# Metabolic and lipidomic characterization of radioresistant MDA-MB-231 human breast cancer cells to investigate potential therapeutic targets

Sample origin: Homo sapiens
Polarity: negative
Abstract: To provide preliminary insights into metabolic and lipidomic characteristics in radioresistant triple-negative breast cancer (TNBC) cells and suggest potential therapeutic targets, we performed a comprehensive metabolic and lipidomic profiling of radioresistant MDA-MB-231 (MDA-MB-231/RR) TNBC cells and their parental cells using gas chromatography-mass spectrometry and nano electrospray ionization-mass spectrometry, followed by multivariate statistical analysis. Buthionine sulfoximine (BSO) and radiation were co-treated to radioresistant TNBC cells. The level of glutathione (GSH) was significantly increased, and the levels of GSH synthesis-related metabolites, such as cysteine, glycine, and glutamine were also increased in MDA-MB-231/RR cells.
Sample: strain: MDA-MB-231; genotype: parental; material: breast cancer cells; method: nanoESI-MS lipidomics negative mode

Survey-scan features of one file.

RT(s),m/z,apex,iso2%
90,596.3,2.1e3,-
90,586.4,1.8e3,-
90,785.8,1.8e3,-
90,556.9,1.8e3,-
90,590.2,1.6e3,-
90,567.3,1.6e3,-
90,559.8,1.5e3,-
90,561.5,1.5e3,-
90,583.7,1.4e3,-
90,538.5,1.4e3,-
90,538.1,1.4e3,-
90,539.1,1.3e3,-
90,588.3,1.3e3,-
90,556.5,1.3e3,-
90,788.0,1.2e3,-
90,552.3,1.1e3,-
90,615.6,1.1e3,-
90,589.3,1.1e3,-
90,551.9,1.0e3,-
90,788.3,1.0e3,-
90,630.6,9.5e2,-
90,593.1,9.5e2,-
90,617.8,9.2e2,-
90,785.4,9.2e2,-
90,589.8,8.9e2,-
90,635.1,8.2e2,-
90,596.9,8.1e2,-
90,595.8,7.9e2,-
90,555.0,7.7e2,-
90,639.6,7.7e2,-
90,666.1,7.4e2,-
90,593.7,1.4e3,-
92,564.1,4.1e3,-
92,566.2,4.1e3,-
92,565.5,3.4e3,-
92,586.8,3.4e3,-
92,562.5,2.8e3,-
92,557.3,2.7e3,-
92,612.3,2.7e3,-
92,613.2,2.6e3,-
